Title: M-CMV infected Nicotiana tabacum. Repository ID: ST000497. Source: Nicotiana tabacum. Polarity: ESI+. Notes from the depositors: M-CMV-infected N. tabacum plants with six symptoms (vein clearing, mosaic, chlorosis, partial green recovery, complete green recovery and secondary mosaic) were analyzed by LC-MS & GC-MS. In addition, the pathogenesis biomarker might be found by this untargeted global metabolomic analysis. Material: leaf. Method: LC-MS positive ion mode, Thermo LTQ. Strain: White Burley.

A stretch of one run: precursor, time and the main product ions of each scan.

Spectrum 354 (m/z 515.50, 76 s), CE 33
| m/z | rel. int. |
|---|---|
| 284.22 | 1 |
| 297.30 | 1 |
| 341.37 | 11 |
| 342.31 | 2 |
| 386.32 | 2 |
| 412.35 | 1 |
| 432.24 | 9 |
| 433.32 | 2 |
| 458.35 | 13 |
| 459.43 | 3 |
| 469.30 | 100 |
| 470.37 | 27 |
| 472.25 | 3 |
| 484.41 | 2 |
| 497.45 | 7 |
| 498.49 | 3 |

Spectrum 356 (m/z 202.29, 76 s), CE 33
| m/z | rel. int. |
|---|---|
| 61.83 | 8 |
| 83.86 | 1 |
| 101.96 | 100 |
| 103.00 | 4 |
| 122.95 | 2 |
| 146.03 | 11 |
| 184.07 | 1 |

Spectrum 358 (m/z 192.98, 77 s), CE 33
| m/z | rel. int. |
|---|---|
| 135.18 | 2 |
| 135.98 | 2 |
| 146.93 | 7 |
| 174.85 | 100 |

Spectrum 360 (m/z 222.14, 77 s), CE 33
| m/z | rel. int. |
|---|---|
| 112.79 | 9 |
| 168.99 | 11 |
| 186.91 | 100 |
| 187.94 | 2 |
| 203.16 | 1 |
| 204.24 | 13 |
| 204.92 | 13 |

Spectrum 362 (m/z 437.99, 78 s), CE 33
| m/z | rel. int. |
|---|---|
| 348.07 | 2 |
| 394.02 | 100 |
| 420.11 | 1 |

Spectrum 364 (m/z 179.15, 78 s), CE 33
| m/z | rel. int. |
|---|---|
| 119.97 | 4 |
| 129.96 | 7 |
| 132.00 | 100 |
| 133.01 | 10 |
| 134.11 | 1 |
| 147.98 | 11 |
| 161.03 | 5 |
| 161.96 | 5 |

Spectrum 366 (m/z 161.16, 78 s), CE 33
| m/z | rel. int. |
|---|---|
| 105.96 | 3 |
| 106.96 | 28 |
| 117.98 | 2 |
| 131.93 | 4 |
| 143.94 | 100 |
| 145.11 | 4 |
| 161.03 | 3 |

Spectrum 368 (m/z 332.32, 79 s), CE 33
| m/z | rel. int. |
|---|---|
| 107.94 | 2 |
| 136.01 | 1 |
| 152.02 | 6 |
| 170.04 | 8 |
| 314.18 | 100 |
| 315.22 | 14 |

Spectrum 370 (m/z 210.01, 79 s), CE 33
| m/z | rel. int. |
|---|---|
| 175.09 | 6 |
| 192.81 | 100 |

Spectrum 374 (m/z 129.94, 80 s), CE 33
| m/z | rel. int. |
|---|---|
| 83.98 | 100 |
| 101.97 | 2 |
| 110.84 | 1 |
| 129.96 | 57 |

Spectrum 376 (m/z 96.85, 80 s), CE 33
| m/z | rel. int. |
|---|---|
| 54.90 | 1 |
| 96.96 | 100 |

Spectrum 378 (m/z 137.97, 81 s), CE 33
| m/z | rel. int. |
|---|---|
| 120.98 | 100 |

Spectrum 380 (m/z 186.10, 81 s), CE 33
| m/z | rel. int. |
|---|---|
| 139.17 | 1 |
| 140.02 | 23 |
| 167.92 | 5 |
| 168.96 | 100 |

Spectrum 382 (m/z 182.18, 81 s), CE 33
| m/z | rel. int. |
|---|---|
| 136.00 | 23 |
| 164.97 | 100 |
| 166.06 | 2 |

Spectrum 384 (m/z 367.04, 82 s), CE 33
| m/z | rel. int. |
|---|---|
| 136.02 | 4 |
| 140.10 | 4 |
| 147.13 | 1 |
| 164.98 | 11 |
| 169.00 | 12 |
| 182.07 | 91 |
| 186.10 | 100 |

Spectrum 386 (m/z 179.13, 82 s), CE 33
| m/z | rel. int. |
|---|---|
| 119.94 | 4 |
| 129.92 | 7 |
| 131.99 | 100 |
| 132.96 | 11 |
| 134.08 | 2 |
| 148.07 | 6 |
| 160.99 | 6 |
| 161.96 | 5 |

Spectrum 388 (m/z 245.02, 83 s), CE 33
| m/z | rel. int. |
|---|---|
| 112.90 | 100 |

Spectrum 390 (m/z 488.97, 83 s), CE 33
| m/z | rel. int. |
|---|---|
| 245.07 | 100 |
| 472.46 | 13 |

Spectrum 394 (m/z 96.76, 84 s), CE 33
| m/z | rel. int. |
|---|---|
| 95.98 | 37 |
| 96.96 | 100 |

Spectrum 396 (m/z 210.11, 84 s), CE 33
| m/z | rel. int. |
|---|---|
| 174.96 | 5 |
| 177.80 | 2 |
| 192.91 | 100 |

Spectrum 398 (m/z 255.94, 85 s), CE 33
| m/z | rel. int. |
|---|---|
| 237.28 | 2 |
| 239.02 | 100 |
| 247.59 | 1 |

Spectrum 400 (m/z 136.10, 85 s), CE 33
| m/z | rel. int. |
|---|---|
| 88.90 | 4 |
| 107.00 | 2 |
| 118.91 | 100 |
| 135.91 | 28 |

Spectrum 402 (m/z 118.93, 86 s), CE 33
| m/z | rel. int. |
|---|---|
| 71.82 | 44 |
| 72.97 | 3 |
| 90.99 | 2 |
| 100.78 | 100 |
| 118.89 | 18 |

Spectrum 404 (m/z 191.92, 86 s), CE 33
| m/z | rel. int. |
|---|---|
| 157.10 | 1 |
| 174.83 | 100 |

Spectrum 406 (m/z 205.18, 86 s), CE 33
| m/z | rel. int. |
|---|---|
| 149.00 | 6 |
| 169.00 | 3 |
| 169.97 | 10 |
| 186.04 | 16 |
| 187.10 | 36 |
| 188.04 | 100 |

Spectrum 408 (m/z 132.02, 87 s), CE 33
| m/z | rel. int. |
|---|---|
| 85.91 | 100 |
| 131.98 | 8 |

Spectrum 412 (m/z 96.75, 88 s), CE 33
| m/z | rel. int. |
|---|---|
| 69.06 | 1 |
| 97.00 | 100 |

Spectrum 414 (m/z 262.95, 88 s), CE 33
| m/z | rel. int. |
|---|---|
| 85.96 | 6 |
| 130.05 | 2 |
| 131.96 | 98 |
| 140.97 | 1 |
| 147.14 | 2 |
| 148.05 | 4 |
| 159.17 | 2 |
| 161.13 | 8 |
| 164.35 | 1 |
| 164.98 | 3 |
| 172.98 | 25 |
| 174.66 | 1 |
| 176.14 | 1 |
| 178.11 | 1 |
| 181.99 | 13 |
| 183.01 | 1 |
| 185.07 | 1 |
| 186.96 | 25 |
| 212.98 | 5 |
| 216.03 | 100 |
| 217.01 | 12 |
| 218.03 | 2 |
| 219.19 | 1 |
| 226.78 | 3 |
| 227.84 | 1 |
| 230.88 | 64 |
| 232.31 | 1 |
| 235.08 | 2 |
| 240.13 | 1 |
| 244.26 | 11 |
| 245.20 | 17 |
| 246.11 | 4 |
| 247.21 | 1 |
| 248.44 | 2 |
| 249.10 | 18 |
| 255.00 | 1 |

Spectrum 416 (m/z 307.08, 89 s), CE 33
| m/z | rel. int. |
|---|---|
| 129.94 | 4 |
| 131.99 | 3 |
| 176.04 | 100 |
| 289.18 | 2 |
| 298.75 | 1 |

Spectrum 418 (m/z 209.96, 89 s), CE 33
| m/z | rel. int. |
|---|---|
| 175.03 | 9 |
| 177.47 | 1 |
| 178.09 | 4 |
| 191.11 | 1 |
| 192.81 | 100 |

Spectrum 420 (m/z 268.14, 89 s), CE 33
| m/z | rel. int. |
|---|---|
| 136.05 | 100 |
| 137.05 | 2 |
| 149.97 | 1 |

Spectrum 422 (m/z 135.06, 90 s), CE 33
| m/z | rel. int. |
|---|---|
| 88.93 | 100 |
| 135.05 | 5 |

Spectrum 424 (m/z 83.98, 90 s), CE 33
| m/z | rel. int. |
|---|---|
| 82.94 | 4 |
| 83.87 | 100 |

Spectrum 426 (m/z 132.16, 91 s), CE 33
| m/z | rel. int. |
|---|---|
| 85.81 | 100 |
| 131.96 | 4 |

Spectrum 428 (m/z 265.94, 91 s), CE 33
| m/z | rel. int. |
|---|---|
| 131.81 | 3 |
| 132.98 | 4 |
| 133.96 | 7 |
| 135.81 | 8 |
| 144.70 | 3 |
| 150.06 | 3 |
| 176.06 | 48 |
| 185.96 | 6 |
| 187.21 | 4 |
| 187.99 | 6 |
| 189.98 | 38 |
| 192.17 | 3 |
| 193.96 | 4 |
| 204.03 | 6 |
| 206.06 | 4 |
| 207.25 | 5 |
| 209.20 | 3 |
| 219.38 | 5 |
| 220.33 | 15 |
| 221.17 | 5 |
| 222.19 | 4 |
| 223.29 | 3 |
| 229.04 | 6 |
| 230.01 | 3 |
| 232.75 | 4 |
| 233.93 | 100 |
| 236.77 | 6 |
| 237.55 | 4 |
| 238.70 | 6 |
| 247.16 | 17 |
| 248.11 | 32 |
| 249.16 | 33 |
| 250.11 | 3 |
| 251.03 | 36 |
| 252.09 | 20 |
| 257.25 | 4 |

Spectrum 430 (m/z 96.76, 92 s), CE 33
| m/z | rel. int. |
|---|---|
| 95.87 | 100 |
| 96.90 | 93 |

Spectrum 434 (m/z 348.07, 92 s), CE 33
| m/z | rel. int. |
|---|---|
| 118.90 | 4 |
| 132.00 | 1 |
| 135.97 | 100 |
| 136.95 | 5 |
| 152.12 | 3 |
| 153.10 | 3 |
| 185.04 | 4 |
| 212.92 | 6 |
| 216.12 | 2 |
| 250.16 | 1 |
| 268.16 | 5 |
| 312.62 | 2 |
| 329.58 | 4 |
| 330.19 | 28 |
| 331.32 | 4 |

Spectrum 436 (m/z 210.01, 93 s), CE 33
| m/z | rel. int. |
|---|---|
| 175.05 | 5 |
| 177.83 | 6 |
| 191.16 | 1 |
| 192.91 | 100 |

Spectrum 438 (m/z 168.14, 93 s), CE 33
| m/z | rel. int. |
|---|---|
| 150.98 | 100 |

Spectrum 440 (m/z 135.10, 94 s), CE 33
| m/z | rel. int. |
|---|---|
| 88.88 | 100 |
| 134.99 | 6 |
